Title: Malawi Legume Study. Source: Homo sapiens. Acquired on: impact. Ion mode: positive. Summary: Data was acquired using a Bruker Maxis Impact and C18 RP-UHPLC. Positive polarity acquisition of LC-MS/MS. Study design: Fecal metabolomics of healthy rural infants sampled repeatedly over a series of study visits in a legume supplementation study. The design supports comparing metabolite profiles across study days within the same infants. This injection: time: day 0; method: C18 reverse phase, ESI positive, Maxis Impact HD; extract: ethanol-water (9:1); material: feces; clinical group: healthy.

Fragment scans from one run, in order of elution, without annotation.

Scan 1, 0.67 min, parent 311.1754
"M/Z","I"
"98.059","123"
"116.069","89"
"126.055","144"
"139.089","42"
"167.117","56"
"195.114","148"
"197.133","55"
"213.089","64"
"213.123","1000"
"214.128","121"
"249.968","42"
"311.179","140"

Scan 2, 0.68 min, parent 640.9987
"M/Z","I"
"163.010","222"
"250.030","278"
"282.935","182"
"316.118","190"
"322.943","190"
"324.090","254"
"353.967","190"
"360.068","262"
"362.949","206"
"393.988","238"
"434.990","206"
"438.945","190"
"460.005","254"
"479.410","214"
"487.046","286"
"517.989","302"
"557.280","190"
"580.434","238"
"580.545","238"
"602.024","1000"
"603.020","254"
"603.055","182"

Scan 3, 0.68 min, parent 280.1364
"M/Z","I"
"93.071","46"
"104.054","62"
"116.069","629"
"119.057","45"
"121.066","81"
"136.076","1000"
"137.079","65"
"147.040","61"
"149.026","61"
"150.058","85"
"234.140","45"
"248.927","42"
"252.249","52"

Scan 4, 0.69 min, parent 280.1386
"M/Z","I"
"109.103","46"
"116.069","681"
"119.051","87"
"121.062","56"
"136.076","1000"
"137.080","100"
"137.138","52"
"147.046","77"
"149.021","89"
"150.056","108"
"182.080","62"
"208.062","42"
"262.096","100"
"263.119","46"
"264.133","61"
"275.001","52"
"280.134","74"

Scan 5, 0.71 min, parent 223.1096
"M/Z","I"
"103.035","56"
"117.063","74"
"119.072","196"
"120.081","270"
"121.064","68"
"122.051","50"
"137.967","83"
"141.952","95"
"152.030","80"
"158.087","59"
"161.035","92"
"175.038","56"
"176.066","53"
"176.106","1000"
"176.980","50"
"177.007","47"
"177.051","89"
"177.072","65"
"177.099","113"
"178.120","71"
"179.082","101"
"200.946","89"

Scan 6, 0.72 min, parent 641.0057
"M/Z","I"
"164.932","117"
"207.990","85"
"309.917","85"
"324.122","100"
"359.950","89"
"388.990","82"
"409.969","82"
"471.001","128"
"472.076","78"
"477.704","82"
"503.543","107"
"506.112","114"
"516.889","117"
"517.986","85"
"522.003","82"
"581.852","93"
"587.576","89"
"597.959","164"
"602.020","317"
"620.978","93"
"622.022","135"
"641.005","1000"

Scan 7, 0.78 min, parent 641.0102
"M/Z","I"
"196.919","168"
"207.166","248"
"246.916","204"
"247.930","182"
"257.118","175"
"272.236","255"
"373.068","255"
"373.964","161"
"374.724","314"
"378.925","204"
"428.131","175"
"482.953","175"
"488.214","161"
"517.988","197"
"538.934","175"
"562.020","197"
"578.992","241"
"582.019","270"
"602.024","1000"
"611.478","204"
"623.072","219"
"641.010","934"

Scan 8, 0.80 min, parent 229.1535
"M/Z","I"
"86.094","532"
"116.071","558"
"116.988","72"
"121.070","66"
"146.996","75"
"148.084","84"
"163.941","81"
"168.025","64"
"168.071","69"
"171.022","72"
"179.044","87"
"181.936","78"
"186.954","69"
"187.962","75"
"193.125","90"
"197.000","78"
"198.137","61"
"201.064","116"
"205.022","81"
"212.025","90"
"220.048","64"
"229.157","1000"

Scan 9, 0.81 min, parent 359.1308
"M/Z","I"
"83.085","1000"
"84.085","63"
"116.070","88"
"138.942","75"
"152.984","78"
"153.973","65"
"180.069","158"
"182.028","75"
"186.021","75"
"188.038","103"
"188.988","73"
"192.973","90"
"197.983","73"
"198.076","141"
"200.042","123"
"233.084","116"
"271.086","63"
"272.121","70"
"279.054","63"
"295.039","63"
"320.168","101"
"350.018","118"

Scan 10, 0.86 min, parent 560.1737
"M/Z","I"
"83.085","76"
"122.092","218"
"180.072","57"
"202.017","48"
"202.052","1000"
"203.048","45"
"204.046","62"
"220.062","455"
"381.110","271"
"387.105","41"

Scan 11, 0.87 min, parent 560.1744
"M/Z","I"
"83.084","65"
"119.971","93"
"122.094","262"
"123.096","56"
"197.092","83"
"199.096","48"
"202.010","43"
"202.051","1000"
"203.053","55"
"220.065","325"
"381.109","347"
"414.076","43"
"481.366","40"
"508.015","43"

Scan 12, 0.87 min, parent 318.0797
"M/Z","I"
"119.089","111"
"135.943","84"
"149.060","128"
"154.034","89"
"170.027","125"
"171.961","89"
"172.046","120"
"188.970","89"
"189.969","173"
"211.026","87"
"217.993","92"
"236.028","193"
"254.038","316"
"272.048","1000"
"290.056","431"
"293.033","128"
"295.063","737"
"296.065","104"
"303.104","84"
"311.037","181"
"313.068","287"
"318.082","159"

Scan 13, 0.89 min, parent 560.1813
"M/Z","I"
"75.041","48"
"122.092","175"
"140.108","73"
"170.972","48"
"187.100","44"
"197.097","128"
"202.050","1000"
"203.049","66"
"205.041","87"
"220.063","361"
"221.061","75"
"241.047","51"
"254.885","46"
"290.022","85"
"372.100","53"
"380.111","58"
"381.082","56"
"381.115","262"
"382.119","85"
"383.105","83"
"494.743","49"
"512.068","46"

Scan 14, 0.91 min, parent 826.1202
"M/Z","I"
"144.081","41"
"146.056","60"
"188.070","189"
"205.097","312"
"206.098","90"
"287.953","59"
"291.932","47"
"349.968","46"
"415.976","41"
"455.991","54"
"475.994","67"
"476.987","40"
"540.003","138"
"621.809","40"
"622.028","1000"
"623.029","198"
"624.043","45"
"644.014","138"

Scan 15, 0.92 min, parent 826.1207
"M/Z","I"
"188.070","279"
"205.098","277"
"246.919","43"
"477.993","80"
"540.004","71"
"622.030","1000"
"623.030","90"
"644.005","62"

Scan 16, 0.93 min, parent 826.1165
"M/Z","I"
"188.071","210"
"189.076","45"
"205.098","237"
"540.001","59"
"622.031","1000"
"623.029","156"
"644.013","85"

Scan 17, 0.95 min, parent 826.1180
"M/Z","I"
"146.060","52"
"188.070","314"
"189.076","44"
"205.096","308"
"540.004","57"
"622.030","1000"
"623.033","178"
"644.008","70"

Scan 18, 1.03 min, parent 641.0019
"M/Z","I"
"170.010","200"
"192.039","200"
"232.981","188"
"330.070","182"
"331.209","151"
"352.982","146"
"370.277","151"
"390.995","146"
"438.938","146"
"448.383","182"
"478.044","170"
"520.011","200"
"521.036","291"
"538.003","151"
"542.991","146"
"562.007","224"
"581.988","200"
"582.017","260"
"601.852","151"
"602.028","594"
"622.040","236"
"641.001","1000"

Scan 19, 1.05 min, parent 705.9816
"M/Z","I"
"169.077","54"
"237.126","47"
"258.043","47"
"275.141","47"
"279.071","50"
"365.985","59"
"371.970","57"
"443.968","50"
"539.998","52"
"555.521","45"
"602.016","77"
"603.032","50"
"603.946","57"
"623.042","57"
"638.901","45"
"644.012","1000"
"644.998","188"
"665.829","47"
"683.627","57"
"705.985","162"

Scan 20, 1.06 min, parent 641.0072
"M/Z","I"
"126.055","111"
"152.988","111"
"186.926","119"
"214.927","111"
"220.025","102"
"224.986","102"
"246.008","102"
"250.979","106"
"256.055","111"
"375.963","157"
"387.180","115"
"448.498","162"
"468.310","128"
"512.935","102"
"517.173","123"
"525.049","106"
"562.026","217"
"602.021","1000"
"603.022","132"
"604.031","136"
"622.035","115"
"641.004","804"

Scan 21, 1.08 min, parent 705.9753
"M/Z","I"
"83.022","106"
"86.059","84"
"185.016","74"
"205.963","71"
"215.133","71"
"289.944","82"
"435.978","117"
"462.025","65"
"518.011","253"
"524.555","68"
"535.025","65"
"545.921","79"
"565.614","65"
"602.014","191"
"622.018","84"
"625.562","76"
"640.998","68"
"643.773","71"
"644.009","1000"
"644.991","76"
"645.034","74"
"705.976","392"

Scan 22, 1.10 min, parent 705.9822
"M/Z","I"
"240.967","46"
"247.939","42"
"357.059","41"
"395.962","44"
"398.007","47"
"405.936","47"
"468.714","46"
"516.910","41"
"528.014","63"
"582.015","42"
"602.016","123"
"603.063","66"
"642.030","42"
"644.008","1000"
"645.012","182"
"653.430","60"
"703.985","60"
"705.974","303"

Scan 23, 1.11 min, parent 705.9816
"M/Z","I"
"84.913","46"
"310.017","45"
"352.938","42"
"391.933","50"
"396.431","56"
"426.939","48"
"442.496","59"
"518.000","51"
"524.940","59"
"540.499","66"
"582.012","61"
"602.023","133"
"602.627","42"
"607.873","42"
"622.018","106"
"641.017","80"
"643.872","66"
"644.012","1000"
"645.023","283"
"678.877","51"
"685.980","82"
"705.978","251"

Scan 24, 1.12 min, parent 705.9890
"M/Z","I"
"83.059","113"
"89.106","80"
"168.196","65"
"240.907","95"
"241.958","74"
"269.856","62"
"381.257","95"
"393.988","62"
"397.438","95"
"442.177","77"
"455.988","208"
"467.184","86"
"523.384","98"
"602.031","199"
"643.947","122"
"644.008","1000"
"644.952","116"
"645.023","110"
"685.940","68"
"686.001","68"
"700.713","65"
"705.989","381"

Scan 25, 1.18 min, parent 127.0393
"M/Z","I"
"82.063","59"
"84.895","59"
"84.960","711"
"91.070","70"
"102.969","259"
"112.964","70"
"113.035","59"
"116.973","86"
"120.980","67"
"127.037","1000"

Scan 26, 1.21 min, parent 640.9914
"M/Z","I"
"169.118","173"
"204.085","186"
"229.987","179"
"259.065","147"
"269.147","173"
"277.048","199"
"296.164","211"
"303.966","147"
"329.964","141"
"373.966","224"
"414.958","167"
"455.464","179"
"457.988","173"
"529.194","154"
"538.022","160"
"540.026","192"
"541.998","218"
"562.028","205"
"563.102","192"
"582.016","295"
"602.025","1000"
"603.030","295"

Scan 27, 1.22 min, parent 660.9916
"M/Z","I"
"83.019","452"
"204.102","645"
"238.916","500"
"252.970","371"
"255.926","403"
"292.924","355"
"309.698","516"
"348.405","387"
"349.972","339"
"423.171","387"
"444.808","645"
"453.189","371"
"503.614","468"
"540.025","419"
"582.022","355"
"602.019","1000"
"602.060","742"
"622.034","484"
"640.999","774"
"641.986","677"
"655.984","371"
"660.993","662"

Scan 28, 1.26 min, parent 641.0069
"M/Z","I"
"195.913","155"
"204.930","121"
"247.181","144"
"288.937","172"
"310.929","121"
"325.104","201"
"328.948","155"
"371.969","121"
"384.023","126"
"401.928","121"
"427.455","178"
"433.977","172"
"454.848","121"
"498.111","161"
"517.938","121"
"518.000","132"
"532.932","138"
"542.001","144"
"565.737","149"
"577.799","126"
"602.022","747"
"641.000","1000"

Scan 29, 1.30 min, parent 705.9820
"M/Z","I"
"254.928","74"
"309.956","54"
"354.348","60"
"379.067","50"
"389.784","54"
"393.967","60"
"397.020","48"
"430.919","68"
"434.934","50"
"474.350","64"
"525.117","44"
"540.008","86"
"553.795","74"
"582.011","50"
"584.031","58"
"591.880","60"
"602.017","198"
"622.056","80"
"644.006","1000"
"645.019","84"
"686.000","50"
"705.992","461"

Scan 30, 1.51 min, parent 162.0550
"M/Z","I"
"97.028","62"
"99.067","87"
"139.985","65"
"143.997","56"
"144.026","50"
"144.048","124"
"162.053","1000"
